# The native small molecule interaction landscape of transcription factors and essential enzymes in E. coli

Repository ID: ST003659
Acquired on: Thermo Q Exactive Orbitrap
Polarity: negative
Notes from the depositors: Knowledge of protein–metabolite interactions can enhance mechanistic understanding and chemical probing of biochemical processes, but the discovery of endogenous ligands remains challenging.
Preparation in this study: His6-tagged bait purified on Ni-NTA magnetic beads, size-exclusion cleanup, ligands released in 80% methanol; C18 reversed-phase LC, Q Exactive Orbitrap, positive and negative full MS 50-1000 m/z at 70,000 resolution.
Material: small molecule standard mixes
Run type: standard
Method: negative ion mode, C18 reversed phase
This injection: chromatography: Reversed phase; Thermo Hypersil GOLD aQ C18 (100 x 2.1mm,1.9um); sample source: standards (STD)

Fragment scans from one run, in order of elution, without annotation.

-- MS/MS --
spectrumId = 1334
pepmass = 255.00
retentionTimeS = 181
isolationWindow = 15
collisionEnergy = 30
Ion m/z	Int.
102.99	0.81
118.96	0.53
130.98	0.74
132.98	0.26
146.96	1.00
174.96	0.54
192.93	0.26
204.95	0.42
220.93	0.48
232.95	0.67

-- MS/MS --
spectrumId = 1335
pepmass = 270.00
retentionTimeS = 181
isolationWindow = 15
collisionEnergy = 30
Ion m/z	Int.
106.06	0.22
118.96	0.10
130.98	0.09
132.98	0.06
146.96	0.25
170.03	1.00
171.03	0.09
174.95	0.14
220.93	0.09
269.10	0.10

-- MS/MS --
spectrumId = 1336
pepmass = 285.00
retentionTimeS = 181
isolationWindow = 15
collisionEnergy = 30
Ion m/z	Int.
68.99	0.23
118.96	0.19
120.96	0.19
130.98	0.46
132.98	0.22
146.96	1.00
158.98	0.19
174.96	0.68
224.98	0.26
252.98	0.42

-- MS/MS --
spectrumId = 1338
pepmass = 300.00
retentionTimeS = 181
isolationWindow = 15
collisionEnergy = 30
Ion m/z	Int.
68.99	0.14
118.96	0.14
120.96	0.25
146.96	1.00
148.96	0.34
174.95	0.68
250.92	0.11
278.92	0.22
296.95	0.09
299.09	0.12

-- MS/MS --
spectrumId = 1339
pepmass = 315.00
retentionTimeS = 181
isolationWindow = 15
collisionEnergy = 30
Ion m/z	Int.
183.01	0.37
262.94	0.14
263.09	0.17
264.09	0.15
278.92	0.18
290.94	0.16
296.07	1.00
297.07	0.21
306.92	0.15
313.11	0.37

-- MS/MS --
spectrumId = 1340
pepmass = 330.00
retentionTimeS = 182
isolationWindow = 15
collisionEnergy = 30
Ion m/z	Int.
68.99	1.00
93.04	0.30
119.05	0.16
131.04	0.48
146.06	0.49
147.06	0.07
166.99	0.74
266.09	0.12
278.92	0.05
330.06	0.07

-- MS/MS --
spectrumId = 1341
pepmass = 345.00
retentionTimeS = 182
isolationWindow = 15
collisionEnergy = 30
Ion m/z	Int.
113.02	0.80
119.05	0.22
131.04	0.20
144.04	0.10
146.06	1.00
147.06	0.09
192.01	0.11
210.02	0.13
252.08	0.05
286.07	0.26

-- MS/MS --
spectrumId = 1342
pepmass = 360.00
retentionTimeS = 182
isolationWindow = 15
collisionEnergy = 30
Ion m/z	Int.
130.98	0.29
146.96	0.60
146.99	0.31
174.96	0.35
204.95	0.67
206.95	0.34
266.90	0.31
278.92	0.88
306.91	1.00
334.91	0.96

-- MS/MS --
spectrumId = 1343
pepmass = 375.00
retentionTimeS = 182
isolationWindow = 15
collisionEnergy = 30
Ion m/z	Int.
102.99	0.48
130.98	0.76
146.96	1.00
174.96	0.75
216.97	0.41
218.99	0.56
278.92	0.40
294.90	0.66
306.92	0.43
350.89	0.43

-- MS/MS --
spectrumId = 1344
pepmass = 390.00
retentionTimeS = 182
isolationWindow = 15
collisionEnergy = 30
Ion m/z	Int.
102.99	0.30
130.98	0.54
146.96	1.00
148.96	0.22
174.95	0.76
232.95	0.66
234.94	0.24
252.98	0.22
260.94	0.42
278.92	0.26

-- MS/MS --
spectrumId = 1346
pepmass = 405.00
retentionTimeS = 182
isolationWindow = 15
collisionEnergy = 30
Ion m/z	Int.
68.99	0.26
120.96	0.21
130.98	0.23
146.96	1.00
148.96	0.44
170.03	0.23
174.95	0.71
248.92	0.22
252.98	0.24
276.92	0.27

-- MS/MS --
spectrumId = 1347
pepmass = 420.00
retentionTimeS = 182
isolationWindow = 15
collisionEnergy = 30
Ion m/z	Int.
68.99	0.19
91.76	0.24
118.96	0.21
130.98	0.27
146.95	0.19
146.96	1.00
148.95	0.57
174.95	0.87
296.95	0.22
366.88	0.28
